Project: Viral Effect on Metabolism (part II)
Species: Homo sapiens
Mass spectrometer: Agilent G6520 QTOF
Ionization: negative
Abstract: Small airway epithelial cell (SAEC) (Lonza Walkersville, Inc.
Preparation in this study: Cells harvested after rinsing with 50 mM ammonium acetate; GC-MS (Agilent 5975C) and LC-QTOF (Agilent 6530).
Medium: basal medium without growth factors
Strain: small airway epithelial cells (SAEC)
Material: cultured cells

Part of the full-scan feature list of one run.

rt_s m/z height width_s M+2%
689 435.278 1.3e3 13 -
690 380.974 1.5e3 11 -
690 276.940 1.4e3 25 -
690 474.266 1.2e3 15 -
690 755.451 1.2e3 84 -
691 414.252 1.7e3 77 -
691 394.977 1.3e3 52 -
691 343.133 1.2e3 14 -
691 326.907 1.1e3 50 -
692 345.010 2.2e3 12 -
693 302.947 1.8e3 78 -
693 286.102 1.6e3 108 -
693 430.975 1.3e3 8 -
693 431.169 1.1e3 27 -
693 354.855 1.1e3 17 -
694 305.029 2.8e3 29 -
694 254.956 2.2e3 5 -
694 461.288 1.9e3 42 -
694 435.285 1.8e3 12 -
694 478.963 1.2e3 17 -
695 391.246 1.3e3 21 -
695 365.246 1.2e3 9 -
695 444.244 1.1e3 27 -
696 243.075 2.5e3 58 -
696 689.385 1.1e3 76 -
697 227.201 2.5e3 204 -
697 325.028 1.7e3 17 -
697 267.036 1.2e3 40 -
697 260.879 1.2e3 8 -
698 468.274 1.1e3 9 -
699 165.020 1.5e3 42 -
699 503.275 1.5e3 34 -
700 263.011 1.9e3 8 -
700 608.383 1.4e3 55 -
700 384.954 1.2e3 37 -
700 176.929 1.1e3 60 -
700 388.133 1.1e3 47 -
701 366.843 1.4e3 41 -
701 217.005 1.4e3 21 -
701 430.971 1.2e3 12 -
701 194.057 1.1e3 105 -
701 637.354 1.1e3 31 -
702 302.944 1.5e3 8 -
702 178.982 1.3e3 49 -
703 211.065 1.7e3 171 -
703 248.047 1.4e3 17 -
703 471.260 1.3e3 42 -
704 136.939 1.8e3 11 -
704 448.266 1.6e3 9 -
704 330.978 1.4e3 11 -
705 289.075 2.6e3 48 -
705 326.903 1.3e3 29 -
705 494.960 1.2e3 24 -
706 352.859 1.3e3 14 -
706 432.815 1.2e3 46 -
706 468.269 1.1e3 9 -
707 345.083 1.5e3 7 -
707 448.262 1.3e3 44 -
707 201.059 1.1e3 8 -
708 254.956 2.6e3 4 -
708 365.240 1.4e3 17 -
708 637.343 1.3e3 7 -
708 501.263 1.1e3 24 -
709 261.058 1.6e3 60 -
709 275.053 1.3e3 13 -
709 388.137 1.1e3 13 -
710 286.915 2.0e3 46 -
710 260.882 1.8e3 22 -
710 417.269 1.5e3 75 -
710 471.266 1.2e3 11 -
710 132.997 1.2e3 108 -
711 280.982 2.3e3 90 -
711 273.024 1.5e3 27 -
711 531.284 1.4e3 46 -
711 476.318 1.2e3 10 -
712 232.916 1.3e3 9 -
712 468.274 1.1e3 9 -
712 323.200 1.1e3 16 -
712 207.199 1.1e3 102 -
713 254.959 3.0e3 8 -
713 220.942 2.6e3 72 -
713 488.275 1.6e3 12 -
713 196.988 1.4e3 15 -
714 360.929 1.3e3 57 -
714 665.339 1.2e3 45 -
715 192.068 1.9e3 50 -
715 583.344 1.2e3 10 -
715 365.108 1.1e3 7 -
716 325.020 1.8e3 39 -
716 330.979 1.6e3 20 -
716 291.096 1.6e3 14 -
716 328.984 1.5e3 25 -
716 476.327 1.3e3 8 -
717 214.939 3.2e3 64 -
717 238.902 1.5e3 23 -
717 446.252 1.1e3 10 -
717 320.993 1.1e3 11 -
718 305.036 1.9e3 10 -
718 537.333 1.3e3 55 -
718 178.983 1.3e3 42 -
719 181.001 3.0e3 35 -
719 275.103 1.5e3 39 -
719 391.245 1.3e3 22 -
719 177.985 1.1e3 11 -
720 351.095 1.1e3 23 -
721 174.955 1.4e3 43 -
721 194.984 1.3e3 60 -
721 347.211 1.2e3 56 -
721 486.253 1.1e3 35 -
722 490.286 1.3e3 19 -
722 908.053 1.1e3 134 -
723 488.278 2.0e3 22 -
723 318.921 1.3e3 27 -
723 418.249 1.3e3 18 -
723 276.939 1.2e3 31 -
723 664.353 1.1e3 12 -
724 292.914 1.3e3 29 -
724 394.974 1.3e3 32 -
724 302.944 1.3e3 23 -
725 278.927 1.7e3 45 -
725 248.049 1.3e3 6 -
725 236.916 1.3e3 48 -
725 258.922 1.1e3 64 -
726 494.298 1.9e3 97 -
726 347.217 1.3e3 24 -
726 450.308 1.2e3 17 -
727 365.233 1.6e3 6 -
727 565.322 1.1e3 24 -
728 245.044 2.9e3 11 -
728 502.258 1.3e3 8 -
728 116.997 1.2e3 9 -
729 204.967 1.9e3 14 -
729 391.242 1.6e3 9 -
729 196.989 1.4e3 13 -
730 94.981 3.2e3 89 -
731 201.025 1.9e3 41 -
731 261.057 1.7e3 37 -
731 191.065 1.1e3 13 -
732 957.971 2.3e3 5 -
732 253.216 1.9e3 38 -
732 1177.236 1.6e3 4 -
732 512.319 1.4e3 49 -
732 583.350 1.4e3 34 -
732 265.146 1.3e3 7 -
732 352.864 1.3e3 25 -
732 254.878 1.2e3 6 -
732 302.888 1.2e3 63 -
732 691.976 1.1e3 36 -
732 325.191 1.1e3 16 -
732 119.136 1.1e3 13 -
733 165.038 2.6e3 10 -
733 174.956 1.5e3 9 -
733 516.290 1.4e3 63 -
733 471.261 1.3e3 14 -
733 365.110 1.1e3 22 -
734 225.080 1.5e3 31 -
734 474.258 1.4e3 26 -
734 497.277 1.4e3 49 -
734 490.278 1.4e3 7 -
734 294.896 1.2e3 12 -
735 194.940 2.7e3 105 -
735 165.034 2.2e3 15 -
735 238.904 1.7e3 40 -
735 446.249 1.2e3 8 -
736 254.958 2.7e3 29 -
736 637.345 1.7e3 74 -
736 468.271 1.3e3 14 -
737 192.957 2.9e3 44 -
737 235.181 1.8e3 157 -
737 345.089 1.7e3 34 -
737 204.963 1.6e3 7 -
737 292.910 1.5e3 13 -
737 532.296 1.2e3 9 -
738 305.039 1.6e3 17 -
738 262.074 1.6e3 47 -
738 308.098 1.5e3 12 -
738 418.249 1.3e3 24 -
739 270.927 1.8e3 14 -
739 391.246 1.5e3 17 -
740 210.915 2.1e3 65 -
740 468.278 1.4e3 8 -
740 351.097 1.2e3 10 -
741 339.035 1.4e3 57 -
741 238.901 1.2e3 6 -
742 515.293 3.2e3 112 -
742 274.052 3.0e3 64 -
742 470.255 2.6e3 115 -
742 330.981 1.5e3 6 -
742 241.215 1.4e3 5 -
742 357.217 1.4e3 11 -
743 273.020 1.9e3 37 -
743 173.957 1.8e3 67 -
743 230.913 1.4e3 46 -
743 276.050 1.3e3 28 -
744 192.070 1.7e3 48 -
744 227.100 1.7e3 11 -
744 352.859 1.1e3 9 -
745 194.943 2.8e3 8 -
745 531.285 1.8e3 54 -
745 196.991 1.2e3 13 -
745 583.340 1.2e3 10 -
745 665.339 1.2e3 24 -
745 468.268 1.1e3 5 -
746 136.937 2.6e3 112 -
746 201.026 2.3e3 15 -
746 217.003 2.3e3 46 -
746 472.253 2.0e3 118 -
746 345.088 2.0e3 56 -
746 663.358 1.9e3 104 -
746 490.287 1.7e3 18 -
746 530.302 1.6e3 13 -
746 505.269 1.5e3 48 -
746 305.043 1.2e3 25 -
746 497.280 1.2e3 13 -
747 517.284 2.2e3 102 -
747 529.285 1.8e3 64 -
747 174.954 1.5e3 26 -
747 556.328 1.1e3 19 -
748 513.294 2.2e3 57 -
748 192.903 1.5e3 49 -
748 661.369 1.5e3 65 -
748 486.250 1.2e3 23 -
748 255.022 1.2e3 30 -
749 503.278 2.2e3 64 -
749 388.132 1.5e3 66 -
749 330.979 1.4e3 7 -
749 380.977 1.1e3 65 -
750 248.046 1.6e3 31 -
751 205.052 1.8e3 35 -
751 192.904 1.4e3 7 -
751 263.105 1.1e3 28 -
752 132.937 3.4e3 71 -
752 261.129 1.5e3 18 -
752 254.877 1.3e3 33 -
752 543.297 1.1e3 94 -
752 495.284 1.1e3 21 -
753 366.843 1.2e3 30 -
754 511.301 1.7e3 5 -
754 491.275 1.2e3 45 -
754 235.180 1.2e3 10 -
754 444.972 1.1e3 54 -
755 244.905 2.5e3 33 -
755 263.040 2.2e3 33 -
756 114.926 1.7e3 71 -
756 347.211 1.6e3 47 -
756 196.994 1.6e3 16 -
756 502.253 1.5e3 72 -
756 530.306 1.3e3 34 -
757 310.878 2.6e3 27 -
757 365.231 1.7e3 11 -
757 261.126 1.6e3 129 -
758 473.283 2.8e3 35 -
758 342.826 2.2e3 31 -
758 222.887 1.8e3 29 -
758 304.170 1.8e3 122 -
758 663.354 1.7e3 37 -
758 490.280 1.4e3 6 -
759 260.880 3.2e3 35 -
759 236.861 2.7e3 33 -
759 61.989 1.9e3 46 -
759 591.334 1.7e3 134 -
759 330.984 1.4e3 11 -
759 755.456 1.4e3 76 -
759 350.866 1.1e3 33 -
759 556.316 1.1e3 30 -
760 276.854 2.0e3 37 -
761 583.350 1.6e3 13 -
761 135.971 1.1e3 78 -
762 291.101 2.2e3 58 -
762 462.278 1.5e3 30 -
762 565.321 1.2e3 9 -
762 365.109 1.2e3 21 -
762 537.331 1.1e3 8 -
763 444.244 1.7e3 78 -
763 351.094 1.3e3 42 -
763 215.035 1.2e3 32 -
764 326.850 3.1e3 34 -
764 263.037 2.3e3 8 -
764 417.269 2.2e3 43 -
764 271.018 2.0e3 15 -
764 477.319 1.1e3 18 -
765 277.053 1.4e3 54 -
765 248.050 1.2e3 14 -
765 404.232 1.2e3 37 -
765 262.875 1.2e3 47 -
765 491.277 1.1e3 13 -
765 192.956 1.1e3 26 -
765 486.255 1.1e3 21 -
766 475.299 2.0e3 77 -
766 382.816 1.3e3 29 -
767 635.358 2.1e3 95 -
767 448.266 1.9e3 65 -
767 450.306 1.3e3 24 -
768 514.298 2.8e3 86 -
768 220.065 2.0e3 134 -
768 471.262 1.6e3 37 -
768 460.305 1.6e3 11 -
768 263.101 1.4e3 32 -
768 446.254 1.3e3 21 -
768 60.994 1.3e3 31 -
769 154.916 3.4e3 23 -
769 180.992 2.1e3 31 -
769 391.248 2.0e3 18 -
769 414.253 1.9e3 65 -
769 196.993 1.5e3 17 -
769 273.240 1.1e3 38 -
770 513.291 1.7e3 25 -
770 334.143 1.5e3 61 -
770 529.282 1.5e3 14 -
770 474.268 1.5e3 21 -
770 265.149 1.4e3 10 -
770 505.275 1.4e3 23 -
770 497.276 1.3e3 34 -
770 201.024 1.2e3 25 -
770 269.043 1.1e3 29 -
771 461.285 3.2e3 92 -
771 174.059 2.6e3 138 -
771 225.078 1.1e3 11 -
772 365.229 1.8e3 8 -
772 206.913 1.5e3 29 -
772 519.287 1.1e3 13 -
773 418.253 1.7e3 33 -
773 565.323 1.2e3 17 -
773 430.248 1.1e3 57 -
774 463.280 2.7e3 11 -
774 665.335 1.3e3 18 -
774 592.330 1.3e3 79 -
774 477.322 1.2e3 11 -
775 202.054 3.0e3 139 -
775 255.025 1.6e3 32 -
775 275.105 1.6e3 52 -
775 287.046 1.3e3 14 -
775 217.005 1.1e3 15 -
776 490.293 1.4e3 8 -
776 271.016 1.4e3 14 -
776 276.050 1.1e3 9 -
777 488.282 2.7e3 30 -
777 174.956 1.4e3 16 -
777 516.292 1.2e3 8 -
778 476.330 2.3e3 48 -
778 132.996 1.5e3 59 -
778 662.371 1.4e3 103 -
778 636.358 1.1e3 18 -
779 391.246 1.5e3 9 -
779 608.383 1.3e3 52 -
779 450.314 1.3e3 7 -
779 291.923 1.2e3 7 -
779 140.941 1.1e3 32 -
780 275.950 2.3e3 7 -
780 241.217 1.6e3 116 -
780 583.343 1.4e3 18 -
780 165.023 1.3e3 20 -
780 195.033 1.2e3 23 -
781 209.979 2.5e3 8 -
781 287.049 2.5e3 7 -
781 194.005 2.0e3 8 -
781 259.976 1.4e3 7 -
781 263.104 1.1e3 7 -
782 325.014 1.7e3 5 -
782 88.041 1.6e3 10 -
784 323.047 2.3e3 7 -
784 345.025 1.3e3 5 -
785 115.003 2.9e3 11 -
785 361.003 1.9e3 7 -
785 430.977 1.4e3 7 -
785 114.020 1.2e3 8 -
786 305.940 2.7e3 17 -
786 273.992 2.3e3 17 -
786 230.989 1.7e3 10 -
786 250.030 1.4e3 22 -
786 391.993 1.2e3 7 -
787 415.011 1.2e3 14 -
788 538.042 2.5e3 9 -
788 406.966 1.8e3 12 -
788 228.046 1.2e3 13 -
788 597.982 1.1e3 9 -
789 560.026 3.1e3 9 -
789 522.068 2.5e3 9 -
789 576.001 1.7e3 10 -
789 392.993 1.4e3 11 -
789 396.074 1.3e3 16 -
790 544.053 3.2e3 10 -
790 582.007 1.7e3 8 -
790 885.065 1.7e3 10 -
790 528.079 1.5e3 9 -
790 566.036 1.4e3 9 -
790 1054.100 1.3e3 8 -
791 204.005 1.8e3 12 -
791 266.005 1.4e3 15 -
791 228.050 1.3e3 9 -
791 330.978 1.1e3 13 -
792 239.968 2.6e3 15 -
792 1038.127 1.6e3 9 -
792 687.105 1.4e3 8 -
793 225.990 1.4e3 13 -
794 769.023 1.3e3 12 -
795 345.931 1.2e3 18 -
795 785.000 1.1e3 8 -
795 724.069 1.1e3 13 -
797 722.038 1.9e3 14 -
